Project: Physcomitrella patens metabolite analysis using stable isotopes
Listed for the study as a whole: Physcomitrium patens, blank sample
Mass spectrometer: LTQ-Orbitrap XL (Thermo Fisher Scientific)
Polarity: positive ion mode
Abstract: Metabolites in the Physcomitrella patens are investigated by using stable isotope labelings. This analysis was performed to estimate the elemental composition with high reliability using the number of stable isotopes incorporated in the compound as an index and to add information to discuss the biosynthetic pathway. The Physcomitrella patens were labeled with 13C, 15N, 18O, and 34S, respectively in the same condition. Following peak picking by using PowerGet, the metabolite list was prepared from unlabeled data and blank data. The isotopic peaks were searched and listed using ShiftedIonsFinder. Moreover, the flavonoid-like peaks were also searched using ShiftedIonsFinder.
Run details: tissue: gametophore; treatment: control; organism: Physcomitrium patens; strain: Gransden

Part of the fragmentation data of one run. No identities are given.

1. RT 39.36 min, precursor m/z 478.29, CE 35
strong (>30%): 337.31
weak (<5%): 460.19

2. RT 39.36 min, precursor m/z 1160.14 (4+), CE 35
strong (>30%): 634.54 856.94 996.62 997.51 1149.29
medium (5-30%): 377.51 868.19 1068.08 1114.34 1377.76

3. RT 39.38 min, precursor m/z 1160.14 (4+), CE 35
strong (>30%): 1471.08
medium (5-30%): 929.90 930.75 1267.74 1381.51 1382.43 1400.30 1432.78 1433.53 1470.15

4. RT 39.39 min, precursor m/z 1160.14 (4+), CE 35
strong (>30%): 1432.95 1470.71
medium (5-30%): 1103.29 1105.53 1214.34 1215.07 1267.67 1288.36 1380.97 1382.06

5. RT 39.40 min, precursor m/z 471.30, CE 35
strong (>30%): 309.23 417.23 435.27 453.24
medium (5-30%): 217.17 235.20 307.33 325.28 343.25 361.29

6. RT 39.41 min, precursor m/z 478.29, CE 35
strong (>30%): 337.32
medium (5-30%): 460.20

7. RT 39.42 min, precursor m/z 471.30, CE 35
strong (>30%): 309.26 417.27 435.25 453.24
medium (5-30%): 217.14 235.19 310.31 325.32 343.36 454.33

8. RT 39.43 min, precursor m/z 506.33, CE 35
strong (>30%): 327.02 471.23 488.55
medium (5-30%): 487.27
weak (<5%): 235.24 309.14 363.58 365.44 469.39 496.92

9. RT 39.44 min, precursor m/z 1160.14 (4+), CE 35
strong (>30%): 1432.86 1470.66
medium (5-30%): 732.48 1135.38 1169.81 1186.17 1287.96 1362.15 1381.46 1427.41

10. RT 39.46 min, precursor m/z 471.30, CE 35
strong (>30%): 309.22 417.19 435.27 453.19
medium (5-30%): 217.17 235.14 310.26 325.23 343.22 454.29

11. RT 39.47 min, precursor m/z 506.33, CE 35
strong (>30%): 327.18 471.17 488.58
medium (5-30%): 235.18 326.44 487.61
weak (<5%): 309.22 364.22 425.21 442.94

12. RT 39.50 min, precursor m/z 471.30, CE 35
strong (>30%): 309.26 417.34 435.24 453.25
medium (5-30%): 217.20 235.31 310.31 325.28 343.25 454.19

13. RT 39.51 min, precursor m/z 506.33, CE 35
strong (>30%): 327.19 471.27 488.58
medium (5-30%): 235.18 309.25 326.49 487.42
weak (<5%): 217.27 364.32 460.64

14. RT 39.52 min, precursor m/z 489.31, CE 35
strong (>30%): 471.22
medium (5-30%): 217.20 235.05 309.19 327.15 426.22 453.31
weak (<5%): 285.27 415.35 443.13

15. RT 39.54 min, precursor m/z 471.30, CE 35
strong (>30%): 309.26 417.25 435.27 453.18
medium (5-30%): 217.22 235.22 310.38 325.29 343.34 454.26

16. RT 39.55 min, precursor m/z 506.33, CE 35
strong (>30%): 326.91 471.35 488.80
medium (5-30%): 235.22 309.32 470.74 487.33 488.13
weak (<5%): 424.99 460.24

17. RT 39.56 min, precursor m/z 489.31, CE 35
strong (>30%): 471.23
medium (5-30%): 235.49 267.28 327.09 367.86 397.20 401.39 417.35 443.38 453.30

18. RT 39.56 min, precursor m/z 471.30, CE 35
strong (>30%): 309.36 310.28 418.31 436.31 454.27
medium (5-30%): 217.27 236.23 326.37 344.36 453.16

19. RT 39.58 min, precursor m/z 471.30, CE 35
strong (>30%): 309.27 417.23 435.28 453.22
medium (5-30%): 217.22 235.16 310.30 325.15 343.32 418.28

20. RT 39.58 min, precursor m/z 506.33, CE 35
strong (>30%): 327.01 471.18 488.66
medium (5-30%): 235.26 268.33 309.31 470.56 487.62
weak (<5%): 217.15 496.85

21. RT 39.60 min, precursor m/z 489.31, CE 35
strong (>30%): 471.31
medium (5-30%): 235.79 327.22 401.33 428.34 440.26 453.23 470.70 471.93 480.34

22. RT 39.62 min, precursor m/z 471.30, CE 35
strong (>30%): 309.29 417.33 435.27 453.22
medium (5-30%): 217.23 235.25 310.23 325.29 343.21 429.94

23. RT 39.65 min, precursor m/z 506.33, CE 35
strong (>30%): 268.45 327.09 471.23 488.52
medium (5-30%): 235.08 309.27 315.65 470.60 487.52 497.20

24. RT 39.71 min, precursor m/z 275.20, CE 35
strong (>30%): 257.10
medium (5-30%): 137.07 173.25 191.14 199.24 201.15 213.16 215.19 217.24 239.26

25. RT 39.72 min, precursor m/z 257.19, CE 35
strong (>30%): 121.18 199.18 213.22 239.20
medium (5-30%): 135.05 173.10 187.23 197.13 201.15 215.26

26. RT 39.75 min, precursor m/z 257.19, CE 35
strong (>30%): 121.08 173.15 199.22 213.19 239.18
medium (5-30%): 135.07 183.24 187.12 201.12 215.13

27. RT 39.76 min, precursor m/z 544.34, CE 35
strong (>30%): 184.07 526.39

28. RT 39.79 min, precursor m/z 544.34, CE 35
strong (>30%): 184.06 526.41

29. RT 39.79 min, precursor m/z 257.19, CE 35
strong (>30%): 121.03 173.15 199.18 213.19 239.15
medium (5-30%): 135.17 187.14 197.20 201.17 215.21

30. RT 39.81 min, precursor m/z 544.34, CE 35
strong (>30%): 184.10 526.35

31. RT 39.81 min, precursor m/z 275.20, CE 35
strong (>30%): 257.17
medium (5-30%): 119.08 133.11 137.15 173.23 187.25 199.19 201.14 213.19 239.18

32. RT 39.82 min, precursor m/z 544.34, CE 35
strong (>30%): 184.10 527.34
medium (5-30%): 185.17

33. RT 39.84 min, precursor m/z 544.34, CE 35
strong (>30%): 184.06 526.34

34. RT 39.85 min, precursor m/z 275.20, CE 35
strong (>30%): 257.17
medium (5-30%): 119.05 123.06 133.11 173.24 187.11 191.19 199.26 213.20 239.21

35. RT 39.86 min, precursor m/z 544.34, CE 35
strong (>30%): 184.11 527.31
medium (5-30%): 185.08

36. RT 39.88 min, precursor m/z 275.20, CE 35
strong (>30%): 257.18
medium (5-30%): 119.03 123.09 133.09 173.11 183.17 199.18 201.13 213.22 239.18

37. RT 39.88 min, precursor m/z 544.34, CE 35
strong (>30%): 184.07 527.36
medium (5-30%): 185.10

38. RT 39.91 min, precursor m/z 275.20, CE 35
strong (>30%): 257.19
medium (5-30%): 119.12 123.10 133.18 173.14 183.11 191.14 199.12 213.21 239.26

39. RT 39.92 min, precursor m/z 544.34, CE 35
strong (>30%): 184.06 527.37
medium (5-30%): 185.08

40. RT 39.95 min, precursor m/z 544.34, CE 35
strong (>30%): 184.11 526.39
medium (5-30%): 527.36
weak (<5%): 185.08 524.85

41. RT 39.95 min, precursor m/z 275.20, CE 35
strong (>30%): 257.16
medium (5-30%): 119.10 123.19 133.17 173.19 183.11 187.24 199.14 213.19 239.31

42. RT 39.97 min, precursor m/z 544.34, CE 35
strong (>30%): 184.10 527.34
medium (5-30%): 185.11
weak (<5%): 453.35 528.38

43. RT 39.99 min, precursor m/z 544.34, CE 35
strong (>30%): 184.08 526.41
weak (<5%): 527.20

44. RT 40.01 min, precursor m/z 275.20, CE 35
strong (>30%): 257.18
medium (5-30%): 119.11 123.16 133.19 173.22 199.21 201.22 213.13 217.23 239.26

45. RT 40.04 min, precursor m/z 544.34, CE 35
strong (>30%): 184.07 526.30
weak (<5%): 527.29

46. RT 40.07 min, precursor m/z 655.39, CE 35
strong (>30%): 313.42 330.90 595.24 623.27 636.77 637.48
medium (5-30%): 367.25 475.27 492.58 619.29

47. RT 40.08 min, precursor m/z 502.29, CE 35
strong (>30%): 362.27 485.19
medium (5-30%): 281.20 288.32 361.29 442.28 443.24 444.32 484.17
weak (<5%): 270.42

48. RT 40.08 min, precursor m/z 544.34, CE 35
strong (>30%): 184.05 526.30
weak (<5%): 351.33 452.73 463.26 527.20 534.91

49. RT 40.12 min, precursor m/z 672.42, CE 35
strong (>30%): 331.01 475.39 637.25 654.15
medium (5-30%): 313.22 492.14 492.90 590.55 640.18 654.98

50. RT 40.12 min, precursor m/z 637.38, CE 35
strong (>30%): 313.31 457.22
medium (5-30%): 439.29 474.93 475.53
weak (<5%): 385.29 409.25 438.61 618.47 619.25

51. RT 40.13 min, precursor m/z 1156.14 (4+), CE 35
strong (>30%): 922.17 1381.59 1465.31
medium (5-30%): 1097.64 1138.61 1256.62 1262.44 1427.44 1455.21 1459.44

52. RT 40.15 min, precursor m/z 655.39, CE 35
strong (>30%): 330.99 475.22 492.57 637.19
medium (5-30%): 313.37
weak (<5%): 490.77 491.59 623.26 635.42 636.53

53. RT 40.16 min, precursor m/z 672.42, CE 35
strong (>30%): 313.38 331.00 475.22 491.97 492.72 637.13 653.47 654.46
medium (5-30%): 591.12 636.24

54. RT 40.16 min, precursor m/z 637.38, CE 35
strong (>30%): 313.33 457.26
medium (5-30%): 439.30 475.23 619.20
weak (<5%): 331.15 385.26 397.35 409.38 438.64

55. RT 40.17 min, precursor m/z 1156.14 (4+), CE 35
strong (>30%): 994.70 1072.02 1097.74 1173.93 1213.10 1262.76 1282.71 1291.82 1427.58 1465.40

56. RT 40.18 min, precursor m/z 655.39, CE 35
strong (>30%): 494.02 596.29 621.97 624.11 638.24 639.16
medium (5-30%): 445.37 620.10 625.21 640.24

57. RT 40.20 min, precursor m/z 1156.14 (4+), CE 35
strong (>30%): 1381.17 1464.92 1465.55
medium (5-30%): 922.02 1137.51 1173.80 1262.48 1287.96 1428.26 1893.77

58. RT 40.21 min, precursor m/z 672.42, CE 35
strong (>30%): 330.94 475.20 637.23 654.02 654.67 664.05
medium (5-30%): 313.40 434.76 492.44 508.54

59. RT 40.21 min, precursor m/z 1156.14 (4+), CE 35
strong (>30%): 922.03 1381.31 1427.69 1465.39
medium (5-30%): 1099.12 1267.37 1382.05 1394.48 1466.29 1893.27

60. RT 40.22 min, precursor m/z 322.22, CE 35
strong (>30%): 305.01
weak (<5%): 145.16 187.20
